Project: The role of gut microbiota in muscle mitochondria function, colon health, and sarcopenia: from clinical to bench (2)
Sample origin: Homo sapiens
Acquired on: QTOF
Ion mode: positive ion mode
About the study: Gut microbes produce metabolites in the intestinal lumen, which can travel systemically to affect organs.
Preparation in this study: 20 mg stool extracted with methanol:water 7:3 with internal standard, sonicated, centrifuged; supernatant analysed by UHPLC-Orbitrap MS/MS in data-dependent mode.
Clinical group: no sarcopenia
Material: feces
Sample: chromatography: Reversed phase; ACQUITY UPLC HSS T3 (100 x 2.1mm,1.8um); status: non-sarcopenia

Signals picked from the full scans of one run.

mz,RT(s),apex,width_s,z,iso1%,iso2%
149.060,108,1.7e3,4,-,-,-
204.033,108,1.1e3,4,-,-,-
120.081,109,1.3e5,3,1,6,-
166.087,109,1.1e5,3,1,5,-
178.123,109,5.6e3,9,1,10,-
131.049,109,4.3e3,4,1,12,-
264.054,109,3.4e3,4,1,14,-
77.039,109,3.0e3,4,-,-,-
91.055,109,1.3e3,3,-,-,-
253.155,109,2.0e3,4,1,15,-
285.145,110,1.8e3,4,-,-,-
167.056,111,6.1e3,3,1,7,-
227.102,111,4.5e3,7,1,11,-
191.118,111,2.7e3,5,-,-,-
160.076,111,2.6e3,5,1,13,-
249.084,111,1.3e3,8,-,-,-
307.069,111,1.2e3,8,-,-,-
269.113,112,7.8e3,6,1,13,-
291.095,112,5.0e3,5,1,12,-
205.098,112,2.1e3,5,-,-,-
162.055,112,1.4e3,5,-,-,-
190.123,113,1.5e3,6,-,-,-
127.050,113,1.2e3,3,-,-,-
169.097,113,2.8e3,3,-,-,-
203.139,113,1.7e3,4,-,-,-
70.066,113,1.2e3,14,-,-,-
288.123,114,3.9e3,5,1,16,-
204.102,114,3.0e3,5,-,-,-
328.175,114,1.4e3,3,1,23,-
112.112,114,1.5e3,3,-,-,-
158.118,115,2.5e3,3,-,-,-
258.217,115,1.2e3,9,-,-,-
205.133,116,2.6e3,4,-,-,-
219.113,116,1.6e3,6,-,-,-
136.112,116,1.4e3,9,-,-,-
218.118,117,1.6e3,6,-,-,-
82.065,117,4.6e3,4,-,-,-
372.097,117,4.1e3,3,1,15,-
168.584,117,3.0e3,3,2,20,-
182.066,117,2.7e3,4,1,22,14
138.023,117,2.4e3,4,-,-,-
201.018,117,2.0e3,5,-,-,-
213.008,117,2.0e3,5,-,-,-
100.077,118,1.2e6,4,1,4,-
122.058,118,5.0e4,4,1,4,-
198.044,118,3.4e4,4,1,5,-
297.113,118,2.5e4,3,1,10,1
273.030,118,8.2e3,4,1,10,-
396.180,118,7.4e3,3,1,13,-
199.144,118,6.7e3,4,1,10,-
281.135,118,6.0e3,3,1,22,13
399.155,118,5.2e3,3,1,17,-
214.016,118,5.0e3,4,1,11,11
300.087,118,4.7e3,3,-,-,-
119.050,118,4.4e3,3,-,-,-
312.077,118,4.2e3,3,-,-,-
313.084,118,3.3e3,3,1,13,13
380.203,118,2.1e3,3,1,30,17
372.136,118,1.9e3,3,-,-,-
280.047,118,1.5e3,5,-,-,-
383.177,118,1.2e3,3,1,30,-
72.081,118,1.2e3,6,-,-,-
69.516,118,2.3e3,5,-,-,-
242.114,118,1.2e3,5,-,-,-
194.104,120,1.3e3,3,-,-,-
217.105,122,6.4e3,3,-,-,-
195.122,122,3.4e3,3,-,-,-
481.188,122,2.8e3,3,1,20,-
211.108,122,2.3e3,3,-,-,-
220.118,123,1.2e3,3,-,-,-
79.021,124,5.2e3,22,-,-,-
81.034,124,2.3e3,5,-,-,-
131.950,124,1.2e3,43,-,-,-
172.978,124,1.6e3,34,-,-,-
244.238,125,1.4e3,4,-,-,-
338.053,126,1.9e5,4,1,6,7
259.079,126,2.3e4,4,1,8,6
231.170,126,2.8e3,4,-,-,-
155.039,126,2.1e3,5,-,-,-
189.027,126,1.7e4,4,1,6,8
218.081,127,5.2e3,3,1,12,-
155.975,128,6.3e3,58,-,-,-
293.063,128,1.3e3,3,-,-,-
271.081,129,1.6e3,3,-,-,-
206.118,130,2.4e3,4,-,-,-
187.064,130,1.1e3,49,-,-,-
244.097,130,8.0e3,4,1,15,-
245.186,130,7.3e3,3,1,11,-
174.092,131,2.1e4,5,1,8,-
224.128,131,1.0e4,4,1,12,-
274.107,131,3.0e3,3,-,-,-
165.054,131,2.6e3,4,-,-,-
230.118,133,4.1e4,3,1,9,-
237.124,134,2.6e3,3,1,16,-
255.134,134,1.7e3,3,-,-,-
188.067,135,1.4e4,3,1,6,-
245.089,135,5.7e3,3,1,8,-
170.056,135,3.1e3,3,-,-,-
267.070,135,2.8e3,2,-,-,-
184.134,135,1.9e3,4,-,-,-
185.129,136,2.3e3,3,-,-,-
295.165,136,1.3e3,4,-,-,-
187.145,137,4.8e4,3,1,6,-
209.126,137,1.4e4,3,-,-,-
145.134,137,8.5e3,3,1,8,-
86.097,137,3.9e3,3,-,-,-
128.107,137,3.0e3,3,-,-,-
323.121,137,1.4e3,4,-,-,-
283.129,137,1.3e3,5,-,-,-
238.107,138,1.7e3,3,-,-,-
275.110,138,1.2e3,3,-,-,-
216.102,139,2.6e3,4,1,17,-
197.067,139,2.3e3,3,-,-,-
130.065,140,1.2e3,5,-,-,-
267.171,141,1.9e5,3,1,9,1
250.144,141,5.1e3,3,1,15,-
137.060,141,2.1e3,4,-,-,-
220.097,141,2.0e3,3,1,12,-
72.081,141,1.5e3,5,-,-,-
339.036,141,7.9e3,4,1,12,11
210.129,141,5.0e3,3,1,13,-
192.096,141,4.8e3,3,-,-,-
237.160,141,3.0e3,3,1,15,-
193.102,142,2.1e3,4,-,-,-
188.070,143,2.1e3,3,-,-,-
261.131,143,3.7e4,3,1,6,2
239.149,143,2.3e4,3,1,8,-
425.191,143,2.8e3,5,1,24,-
277.105,143,2.6e3,3,1,19,-
256.176,143,2.4e3,3,1,16,-
277.155,143,1.5e3,3,-,-,-
205.097,143,1.3e3,3,-,-,-
231.170,144,1.3e3,4,-,-,-
301.139,144,1.7e3,3,-,-,-
323.121,144,1.2e3,3,-,-,-
222.087,145,1.1e3,3,-,-,-
200.047,146,9.6e3,3,1,8,22
154.042,146,6.7e3,3,1,10,28
344.254,146,2.1e3,3,-,-,-
234.134,147,4.5e4,2,1,7,-
256.116,147,2.0e4,2,1,8,-
86.061,147,2.1e3,3,-,-,-
272.087,147,2.0e3,3,-,-,-
489.241,147,1.9e3,2,-,-,-
271.081,148,3.1e3,3,-,-,-
293.063,148,1.7e3,3,-,-,-
209.129,148,1.5e3,4,-,-,-
181.072,149,2.7e3,3,-,-,-
249.123,149,1.2e3,3,-,-,-
375.187,150,1.4e3,3,-,-,-
397.169,151,1.8e3,3,1,22,-
292.154,152,1.9e3,3,-,-,-
279.170,152,1.4e3,4,-,-,-
286.143,153,2.2e3,4,1,22,-
313.154,154,1.8e3,4,-,-,-
150.128,155,1.5e3,8,-,-,-
176.107,155,3.3e3,7,1,11,-
319.136,157,2.1e3,3,-,-,-
207.149,157,2.0e3,4,-,-,-
267.134,158,1.3e3,7,-,-,-
293.149,159,2.3e3,3,1,16,-
305.157,159,2.7e4,2,1,10,2
300.202,159,1.6e4,2,1,9,-
283.175,159,1.2e4,2,1,11,-
321.131,159,2.6e3,2,-,-,-
569.290,160,1.8e3,3,1,22,-
257.186,160,3.7e3,8,1,15,-
319.151,160,2.7e3,4,1,26,-
210.113,161,7.8e3,3,1,11,-
261.047,161,2.9e3,3,-,-,-
232.095,161,1.3e3,3,-,-,-
295.165,161,1.4e3,4,-,-,-
201.159,163,2.3e3,3,-,-,-
288.123,164,2.8e3,3,1,19,-
244.133,165,9.0e3,3,1,13,-
358.269,165,1.4e3,3,1,28,-
114.092,165,3.2e3,3,-,-,-
247.058,165,1.7e3,3,-,-,-
123.044,165,1.6e3,3,-,-,-
265.155,165,1.2e3,5,-,-,-
210.112,166,2.5e3,3,-,-,-
245.186,166,1.2e3,3,-,-,-
407.238,167,3.3e3,5,1,17,-
281.149,167,1.2e3,3,-,-,-
298.097,168,4.9e3,3,1,13,-
130.159,170,1.4e3,4,-,-,-
290.103,170,1.2e3,3,-,-,-
295.165,171,1.7e3,4,-,-,-
344.228,173,1.9e4,2,1,11,-
349.183,173,1.2e4,2,1,12,-
232.097,173,3.4e3,3,1,16,-
365.157,173,2.1e3,2,1,18,-
327.201,173,4.2e3,2,1,13,-
291.171,174,1.6e3,4,1,24,-
188.107,176,8.3e3,5,1,12,-
191.155,176,1.5e3,6,-,-,-
312.181,177,5.8e3,3,1,16,-
162.055,177,3.3e3,2,-,-,-
208.060,177,1.7e3,3,-,-,-
230.043,177,1.3e3,2,-,-,-
